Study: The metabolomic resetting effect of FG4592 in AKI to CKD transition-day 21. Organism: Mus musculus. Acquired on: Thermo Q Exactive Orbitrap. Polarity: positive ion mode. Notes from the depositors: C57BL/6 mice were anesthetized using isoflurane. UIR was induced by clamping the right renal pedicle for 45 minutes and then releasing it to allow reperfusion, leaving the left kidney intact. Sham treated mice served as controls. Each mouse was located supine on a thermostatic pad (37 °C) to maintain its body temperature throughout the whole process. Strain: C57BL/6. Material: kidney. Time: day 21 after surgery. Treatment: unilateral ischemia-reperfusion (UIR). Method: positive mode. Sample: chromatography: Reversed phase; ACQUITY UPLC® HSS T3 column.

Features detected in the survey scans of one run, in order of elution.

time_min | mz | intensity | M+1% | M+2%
7.83 | 113.0 | 1.5e6 | - | -
7.83 | 128.1 | 9.6e5 | - | -
7.83 | 224.1 | 7.0e5 | 9 | -
7.83 | 130.1 | 5.2e5 | - | -
7.83 | 151.1 | 4.6e5 | - | -
7.83 | 126.1 | 2.9e5 | - | -
7.83 | 237.2 | 2.6e5 | 25 | -
7.83 | 99.5 | 2.3e5 | - | -
7.83 | 154.1 | 2.2e5 | - | -
7.86 | 105.0 | 3.6e6 | 7 | -
7.86 | 118.1 | 3.4e6 | - | -
7.86 | 181.1 | 1.1e6 | 15 | -
7.86 | 139.0 | 4.6e5 | - | -
7.86 | 125.1 | 2.1e5 | - | -
7.88 | 280.2 | 3.4e6 | - | -
7.88 | 104.1 | 9.2e5 | - | -
7.88 | 126.1 | 6.8e5 | - | -
7.88 | 194.1 | 6.6e5 | - | -
7.88 | 146.1 | 3.5e5 | - | -
7.88 | 129.1 | 3.4e5 | - | -
7.88 | 275.1 | 2.1e5 | - | -
7.91 | 205.1 | 2.0e6 | - | -
7.91 | 166.1 | 1.0e6 | 8 | 17
7.91 | 114.1 | 7.7e5 | - | -
7.91 | 114.1 | 4.6e5 | - | -
7.91 | 375.1 | 3.3e5 | - | -
7.91 | 699.4 | 3.1e5 | - | -
7.91 | 134.1 | 3.1e5 | - | -
7.91 | 237.1 | 2.7e5 | 24 | -
7.91 | 110.5 | 2.6e5 | - | -
7.91 | 157.0 | 2.6e5 | - | -
7.91 | 141.1 | 2.4e5 | - | -
7.93 | 155.0 | 2.3e6 | - | -
7.93 | 222.1 | 2.6e5 | - | -
7.96 | 416.2 | 2.4e6 | 19 | -
7.96 | 144.1 | 8.2e5 | - | -
7.96 | 177.1 | 4.7e5 | - | -
7.96 | 219.1 | 4.2e5 | - | -
7.96 | 90.5 | 2.9e5 | - | -
7.96 | 202.1 | 2.9e5 | - | -
7.96 | 99.5 | 2.1e5 | - | -
7.98 | 280.2 | 3.1e6 | - | -
7.98 | 497.1 | 7.5e5 | - | -
7.98 | 120.1 | 5.7e5 | - | -
7.98 | 117.1 | 2.1e5 | - | -
7.98 | 252.1 | 2.1e5 | - | -
7.98 | 186.1 | 2.0e5 | - | -
8.01 | 438.2 | 1.3e6 | - | -
8.01 | 107.1 | 4.9e5 | - | -
8.01 | 243.1 | 3.8e5 | - | -
8.01 | 133.1 | 2.6e5 | - | -
8.04 | 123.1 | 1.3e6 | - | -
8.04 | 139.0 | 3.3e5 | - | -
8.04 | 132.1 | 3.2e5 | - | -
8.04 | 933.3 | 3.0e5 | - | -
8.04 | 933.4 | 2.9e5 | - | -
8.04 | 933.4 | 2.5e5 | - | -
8.04 | 302.1 | 2.3e5 | - | -
8.06 | 205.1 | 1.9e6 | 14 | -
8.06 | 301.1 | 1.0e6 | 18 | -
8.06 | 235.2 | 6.0e5 | - | -
8.06 | 151.1 | 5.0e5 | - | -
8.06 | 933.6 | 3.1e5 | - | -
8.06 | 881.6 | 2.4e5 | 27 | -
8.06 | 134.0 | 2.2e5 | - | -
8.09 | 166.1 | 1.0e6 | - | -
8.09 | 128.1 | 9.4e5 | - | -
8.09 | 258.1 | 9.1e5 | - | -
8.09 | 128.1 | 2.8e5 | - | -
8.09 | 185.1 | 2.1e5 | - | -
8.09 | 991.5 | 2.0e5 | - | -
8.09 | 933.3 | 2.0e5 | - | -
8.11 | 162.1 | 3.5e5 | - | -
8.11 | 287.1 | 2.4e5 | - | -
8.14 | 280.2 | 3.3e6 | - | -
8.14 | 224.1 | 9.7e5 | - | -
8.14 | 144.1 | 9.1e5 | - | -
8.14 | 130.1 | 6.2e5 | - | -
8.14 | 221.1 | 4.7e5 | - | -
8.14 | 107.1 | 4.7e5 | - | -
8.14 | 114.1 | 4.3e5 | - | -
8.14 | 171.1 | 3.8e5 | - | -
8.14 | 129.1 | 3.7e5 | - | -
8.14 | 119.1 | 3.1e5 | - | -
8.14 | 169.1 | 2.2e5 | - | -
8.14 | 191.1 | 2.1e5 | - | -
8.14 | 168.1 | 2.0e5 | - | -
8.14 | 172.1 | 2.0e5 | - | -
8.16 | 111.1 | 2.0e6 | - | -
8.16 | 205.1 | 1.8e6 | - | -
8.16 | 110.5 | 3.0e5 | - | -
8.16 | 141.1 | 2.5e5 | - | -
8.16 | 211.1 | 2.3e5 | - | -
8.16 | 881.6 | 2.1e5 | - | -
8.19 | 113.0 | 1.4e6 | - | -
8.19 | 138.1 | 3.5e5 | - | -
8.19 | 157.0 | 2.7e5 | - | -
8.19 | 259.2 | 2.2e5 | - | -
8.19 | 125.1 | 2.0e5 | - | -
8.22 | 316.2 | 1.8e6 | - | -
